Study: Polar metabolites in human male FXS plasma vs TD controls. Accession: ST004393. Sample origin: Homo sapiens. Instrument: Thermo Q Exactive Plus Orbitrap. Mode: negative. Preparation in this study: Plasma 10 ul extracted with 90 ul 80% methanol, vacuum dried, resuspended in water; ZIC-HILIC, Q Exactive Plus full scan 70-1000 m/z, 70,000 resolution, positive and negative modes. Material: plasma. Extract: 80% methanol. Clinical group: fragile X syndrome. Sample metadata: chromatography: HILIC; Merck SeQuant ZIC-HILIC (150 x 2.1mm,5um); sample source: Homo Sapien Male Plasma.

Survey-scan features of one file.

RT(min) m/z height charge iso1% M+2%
11.00 123.019 2.8e5 - - -
11.00 138.030 2.3e5 - - -
11.00 119.060 2.0e5 - - -
11.00 200.057 1.8e5 - - -
11.00 162.030 1.6e5 - - -
11.00 94.040 1.4e5 - - -
11.00 149.035 1.3e5 - - -
11.00 213.078 1.3e5 - - -
11.00 230.068 1.2e5 - - -
11.00 117.045 1.1e5 - - -
11.00 239.069 7.4e4 - - -
11.03 133.051 8.9e5 - - -
11.03 105.045 7.2e5 - - -
11.03 147.067 6.0e5 - - -
11.03 162.066 5.2e5 - - -
11.03 189.077 5.0e5 - - -
11.03 149.046 5.0e5 - - -
11.03 146.035 4.3e5 - - -
11.03 202.073 4.0e5 - - -
11.03 177.077 3.8e5 - - -
11.03 201.078 2.8e5 - - -
11.03 152.045 2.8e5 - - -
11.03 188.057 2.6e5 - - -
11.03 135.055 2.6e5 - - -
11.03 174.066 2.6e5 - - -
11.03 164.046 2.6e5 - - -
11.03 150.030 2.5e5 - - -
11.03 120.019 2.4e5 - - -
11.03 178.061 2.3e5 - - -
11.03 139.050 2.2e5 - - -
11.03 96.055 2.1e5 - - -
11.03 156.056 2.0e5 - - -
11.03 135.066 1.8e5 - - -
11.03 129.031 1.7e5 - - -
11.03 148.062 1.7e5 - - -
11.03 140.045 1.6e5 - - -
11.03 89.013 1.6e5 - - -
11.03 177.041 1.5e5 - - -
11.03 158.071 1.4e5 - - -
11.03 241.084 1.4e5 - - -
11.03 170.046 1.3e5 - - -
11.03 230.104 1.3e5 - - -
11.03 165.077 1.2e5 - - -
11.03 176.082 1.2e5 - - -
11.03 223.073 1.2e5 - - -
11.03 232.084 1.1e5 - - -
11.03 180.077 1.1e5 - - -
11.03 188.093 1.0e5 - - -
11.03 269.116 9.7e4 - - -
11.03 126.030 9.5e4 - - -
11.03 212.988 7.8e4 - - -
11.03 267.100 7.8e4 - - -
11.03 246.099 7.3e4 - - -
11.03 148.014 7.3e4 - - -
11.05 191.032 9.4e4 - - -
11.05 218.068 9.2e4 - - -
11.05 181.071 7.5e4 - - -
11.05 230.999 7.1e4 - - -
11.08 90.008 8.0e5 - - -
11.08 175.062 7.4e5 - - -
11.08 186.078 6.7e5 - - -
11.08 150.066 6.3e5 - - -
11.08 107.024 6.0e5 - - -
11.08 172.062 5.8e5 - - -
11.08 187.062 5.2e5 - - -
11.08 173.046 4.5e5 - - -
11.08 160.051 4.1e5 - - -
11.08 144.056 4.0e5 - - -
11.08 216.088 3.9e5 - - -
11.08 158.046 3.7e5 - - -
11.08 198.078 3.6e5 - - -
11.08 190.073 3.3e5 - - -
11.08 116.024 3.2e5 - - -
11.08 184.062 3.1e5 - - -
11.08 210.078 3.0e5 - - -
11.08 228.089 3.0e5 - - -
11.08 213.089 2.9e5 - - -
11.08 214.073 2.8e5 - - -
11.08 225.089 2.8e5 - - -
11.08 196.062 2.6e5 - - -
11.08 166.061 2.5e5 - - -
11.08 183.067 2.4e5 - - -
11.08 212.094 2.2e5 - - -
11.08 191.056 2.1e5 - - -
11.08 158.035 2.1e5 - - -
11.08 193.072 2.1e5 - - -
11.08 185.082 2.0e5 - - -
11.08 132.019 2.0e5 - - -
11.08 161.082 2.0e5 - - -
11.08 155.035 2.0e5 - - -
11.08 205.072 1.9e5 - - -
11.08 211.073 1.9e5 - - -
11.08 229.084 1.8e5 - - -
11.08 203.093 1.7e5 - - -
11.08 142.040 1.6e5 - - -
11.08 204.088 1.6e5 - - -
11.08 255.100 1.6e5 - - -
11.08 176.046 1.5e5 - - -
11.08 199.062 1.5e5 - - -
11.08 76.003 1.5e5 - - -
11.08 226.073 1.4e5 - - -
11.08 118.003 1.4e5 - - -
11.08 215.093 1.4e5 - - -
11.08 185.046 1.3e5 - - -
11.08 147.055 1.3e5 - - -
11.08 144.019 1.3e5 - - -
11.08 178.073 1.2e5 - - -
11.08 227.105 1.1e5 - - -
11.08 189.041 1.1e5 - - -
11.08 219.088 1.0e5 - - -
11.08 95.012 9.8e4 - - -
11.08 207.088 9.6e4 - - -
11.08 115.050 9.2e4 - - -
11.08 227.068 7.7e4 - - -
11.08 222.078 7.6e4 - - -
11.08 122.054 7.3e4 - - -
11.08 214.109 7.2e4 - - -
11.08 265.084 7.1e4 - - -
11.08 221.067 7.0e4 - - -
11.08 235.073 6.8e4 - - -
11.08 215.057 6.8e4 - - -
11.10 95.024 4.5e5 - - -
11.10 94.992 2.7e5 - - -
11.10 134.071 2.3e5 - - -
11.10 108.055 1.9e5 - - -
11.10 162.077 1.4e5 - - -
11.10 191.093 1.3e5 - - -
11.10 137.046 1.3e5 - - -
11.10 217.073 1.1e5 - - -
11.10 79.029 9.7e4 - - -
11.10 175.024 9.7e4 - - -
11.10 136.014 7.7e4 - - -
11.10 95.060 6.9e4 - - -
11.10 93.044 6.7e4 - - -
11.13 485.134 7.1e4 - - -
11.15 220.083 8.4e4 - - -
11.15 124.006 7.5e4 - - -
11.17 96.968 6.2e5 - - -
11.17 94.976 2.1e5 - - -
11.17 106.980 1.1e5 - - -
11.17 172.969 1.0e5 - - -
11.17 166.017 6.6e4 - - -
11.20 243.100 1.2e5 - - -
11.20 239.105 1.1e5 - - -
11.20 170.046 1.1e5 - - -
11.20 103.002 9.0e4 - - -
11.20 257.116 6.7e4 - - -
11.25 329.031 3.7e5 1 11 -
11.25 291.084 2.8e5 - - -
11.27 110.043 1.3e5 - - -
11.27 162.078 1.3e5 - - -
11.27 147.029 1.2e5 - - -
11.27 135.019 1.2e5 - - -
11.27 137.046 9.9e4 - - -
11.27 185.046 9.8e4 - - -
11.27 190.061 9.5e4 - - -
11.27 153.030 9.5e4 - - -
11.27 244.084 9.4e4 - - -
11.27 172.964 9.0e4 - - -
11.27 126.018 8.9e4 - - -
11.27 165.066 8.1e4 - - -
11.27 180.077 7.3e4 - - -
11.27 117.045 7.2e4 - - -
11.27 172.070 6.9e4 - - -
11.29 135.011 1.1e5 - - -
11.29 78.973 8.0e4 - - -
11.32 117.055 7.6e4 - - -
11.32 166.017 6.7e4 - - -
11.34 154.965 1.9e5 - - -
11.34 172.949 1.2e5 - - -
11.37 93.033 5.3e5 - - -
11.37 94.976 2.0e5 - - -
11.39 154.998 8.5e4 - - -
11.41 172.950 1.2e5 - - -
11.41 103.998 8.1e4 - - -
11.44 151.039 8.6e4 - - -
11.46 305.048 2.5e5 1 10 7
11.49 94.991 3.0e5 - - -
11.49 285.155 7.9e4 1 12 -
11.51 133.051 4.1e5 - - -
11.51 154.061 1.0e5 - - -
11.51 72.992 6.8e4 - - -
11.51 151.061 6.7e4 - - -
11.54 93.033 5.8e5 - - -
11.61 89.036 9.8e4 - - -
11.63 155.035 7.3e4 - - -
11.63 203.093 7.1e4 - - -
11.66 158.071 7.1e4 - - -
11.70 78.958 3.7e5 - - -
11.78 94.975 8.4e4 - - -
11.80 237.871 3.2e5 - - -
11.80 315.849 1.2e5 - - -
11.80 316.848 1.1e5 - - -
11.80 236.870 1.7e5 - - -
11.82 240.871 4.8e5 - - -
11.82 133.051 4.1e5 - - -
11.82 234.872 2.9e5 - - -
11.82 242.873 1.8e5 - - -
11.82 318.848 1.6e5 - - -
11.82 312.850 8.8e4 - - -
11.82 140.045 8.6e4 - - -
11.85 239.871 1.9e5 - - -
11.85 172.949 1.1e5 - - -
11.85 386.034 1.0e5 1 11 9
11.87 238.870 3.5e5 - - -
11.87 172.969 1.2e5 - - -
11.87 159.113 8.8e4 - - -
11.87 287.912 6.8e4 - - -
11.92 133.051 4.3e5 - - -
11.95 94.970 8.8e4 - - -
11.99 172.949 1.2e5 - - -
11.99 430.836 7.5e4 - - -
12.02 172.951 1.1e5 - - -
12.02 122.975 6.8e4 - - -
12.04 286.912 3.6e5 - - -
12.07 94.991 3.3e5 - - -
12.07 288.909 1.6e5 - - -
12.09 370.869 4.0e5 - - -
12.09 293.891 3.6e5 - - -
12.09 311.902 2.4e5 - - -
12.09 94.988 7.8e4 - - -
12.11 364.889 7.9e4 - - -
12.16 294.888 2.4e5 - - -
12.16 76.003 7.8e4 - - -
12.19 131.034 7.0e5 - - -
12.21 371.869 1.1e5 - - -
12.23 312.899 1.7e5 - - -
12.23 170.942 7.8e4 - - -
12.26 172.949 1.1e5 - - -
12.26 172.051 8.3e4 - - -
12.26 372.866 7.9e4 - - -
12.28 141.066 7.8e4 - - -
12.28 162.959 7.0e4 - - -
12.33 147.030 1.2e5 - - -
12.33 193.090 7.8e4 - - -
12.36 136.935 8.3e4 - - -
12.36 149.035 8.0e4 - - -
12.36 313.931 7.1e4 - - -
12.36 94.040 6.7e4 - - -
12.38 131.034 8.9e5 1 7 -
12.38 133.051 5.6e5 - - -
12.38 108.019 4.4e5 - - -
12.38 175.062 4.1e5 - - -
12.38 166.061 1.4e5 - - -
12.38 200.094 1.3e5 - - -
12.38 172.949 1.2e5 - - -
12.38 205.072 1.1e5 - - -
12.38 151.061 1.1e5 - - -
12.38 158.071 1.0e5 - - -
12.38 203.093 1.0e5 - - -
12.38 132.019 1.0e5 - - -
12.38 142.040 1.0e5 - - -
12.38 169.051 9.8e4 - - -
12.38 135.019 9.7e4 - - -
12.38 162.078 9.6e4 - - -
12.38 135.066 9.5e4 - - -
12.38 162.030 8.6e4 - - -
12.38 170.046 7.7e4 - - -
12.38 153.030 7.6e4 - - -
12.38 176.082 7.6e4 - - -
12.38 118.003 7.4e4 - - -
12.38 123.030 7.0e4 - - -
12.38 197.083 6.9e4 - - -
12.38 76.003 6.8e4 - - -
12.40 121.040 8.2e5 - - -
12.40 94.003 1.9e5 - - -
12.40 134.071 1.4e5 - - -
12.40 89.013 1.3e5 - - -
12.40 212.094 1.3e5 - - -
12.40 140.045 1.2e5 - - -
12.40 155.035 1.0e5 - - -
12.40 185.046 9.6e4 - - -
12.40 137.046 8.8e4 - - -
12.40 188.093 8.3e4 - - -
12.40 217.073 8.3e4 - - -
12.40 177.041 8.0e4 - - -
12.40 104.024 7.7e4 - - -
12.40 182.046 7.5e4 - - -
12.40 187.073 7.3e4 - - -
12.40 212.057 7.0e4 - - -
12.40 165.041 7.0e4 - - -
12.40 122.071 6.6e4 - - -
12.43 233.924 6.4e5 - - -
12.43 234.921 4.4e5 - - -
12.43 98.035 7.2e4 - - -
12.43 165.066 6.9e4 - - -
12.50 172.950 1.3e5 - - -
12.50 175.953 7.7e4 - - -
12.52 192.087 8.7e5 - - -
12.52 319.064 7.0e5 - - -
12.55 94.991 3.7e5 - - -
12.55 313.186 1.6e5 - - -
12.55 320.062 1.1e5 - - -
12.55 165.019 8.3e4 - - -
12.55 397.041 8.0e4 1 17 -
12.60 94.976 1.8e5 - - -
12.62 151.117 9.0e4 - - -
12.64 126.055 1.6e5 - - -
12.67 133.051 4.4e5 - - -
12.67 94.976 1.7e5 - - -
12.67 199.073 6.7e4 - - -
12.69 95.012 6.6e4 - - -
12.77 232.937 7.1e4 - - -
12.79 172.965 1.2e5 - - -
12.79 156.951 9.8e4 - - -
12.86 133.051 5.6e5 - - -
12.86 89.013 1.3e5 - - -
12.86 147.030 1.2e5 - - -
12.86 142.040 9.3e4 - - -
12.86 155.035 7.4e4 - - -
12.91 195.905 1.0e5 - - -
12.91 272.884 9.3e4 - - -
12.96 94.992 4.3e5 - - -
12.98 131.034 7.7e5 - - -
12.98 133.051 5.1e5 - - -
12.98 137.046 8.2e4 - - -
12.98 97.003 7.7e4 - - -
12.98 79.029 7.3e4 - - -
13.01 195.085 1.2e5 - - -
13.03 131.081 7.2e5 1 5 -
13.03 179.124 1.6e5 - - -
13.03 103.002 6.7e4 - - -
13.08 174.107 1.7e5 - - -
13.10 94.992 4.5e5 - - -
13.10 94.977 1.2e5 - - -
13.10 109.003 7.5e4 - - -
13.13 131.035 8.3e5 - - -
13.13 94.976 1.7e5 - - -
13.13 147.030 1.2e5 - - -
13.13 155.035 1.0e5 - - -
13.13 177.041 9.5e4 - - -
13.13 170.046 8.6e4 - - -
13.13 118.004 8.1e4 - - -
13.13 217.073 7.7e4 - - -
13.13 219.088 7.1e4 - - -
13.13 123.030 6.7e4 - - -
13.15 172.950 1.1e5 - - -
13.17 94.970 7.1e4 - - -
13.20 94.992 4.7e5 - - -
13.25 94.976 1.5e5 - - -
13.25 191.093 7.1e4 - - -
13.27 133.051 4.8e5 - - -
13.27 76.003 8.1e4 - - -
13.30 94.003 1.3e5 - - -
13.30 117.927 6.7e4 - - -
13.32 341.109 4.8e5 1 16 1
13.32 165.077 8.2e4 - - -
13.37 131.034 6.3e5 1 8 -
13.44 199.073 7.0e4 - - -
13.46 94.992 4.9e5 - - -
13.46 133.051 4.3e5 - - -
13.46 162.078 9.1e4 - - -
13.46 79.956 8.9e4 - - -
13.46 180.077 7.1e4 - - -
13.49 113.935 7.9e4 - - -
13.49 172.051 6.8e4 - - -
13.51 114.932 3.8e5 - - -
13.56 187.119 7.2e4 - - -
13.59 131.034 5.7e5 - - -
13.63 133.051 3.9e5 - - -
13.63 172.949 6.9e4 - - -
13.66 94.992 5.0e5 - - -
13.66 104.024 6.9e4 - - -
13.71 172.964 8.6e4 - - -
13.75 133.051 4.8e5 - - -
13.75 213.078 8.7e4 - - -
13.75 142.040 8.7e4 - - -
13.75 169.051 8.1e4 - - -
13.75 185.046 7.6e4 - - -
13.75 137.046 7.0e4 - - -
13.78 172.949 8.4e4 - - -
13.78 172.965 7.9e4 - - -
13.78 162.030 7.8e4 - - -
13.78 134.960 7.2e4 - - -
13.83 220.101 6.9e4 - - -
13.85 131.034 6.6e5 - - -
13.85 303.019 1.2e5 1 10 -
13.90 94.976 1.5e5 - - -
13.90 172.949 1.0e5 - - -
13.97 133.051 3.8e5 - - -
13.97 84.019 6.9e4 - - -
14.00 172.965 8.9e4 - - -
14.02 170.082 6.7e4 - - -
14.04 341.109 5.7e5 1 15 -
14.04 237.091 4.6e5 1 7 -
14.04 152.001 3.1e5 - - -
14.04 377.086 1.8e5 - - -
14.04 579.209 1.2e5 - - -
14.17 172.949 1.0e5 - - -
14.19 131.035 8.3e5 - - -
14.19 121.040 8.2e5 - - -
14.19 133.051 5.3e5 - - -
14.19 134.071 1.4e5 - - -
14.19 118.004 8.7e4 - - -
14.19 199.073 8.2e4 - - -
14.19 155.036 7.8e4 - - -
14.19 100.003 7.4e4 - - -
14.19 165.041 7.3e4 - - -
14.19 180.077 7.3e4 - - -
14.19 176.082 7.3e4 - - -
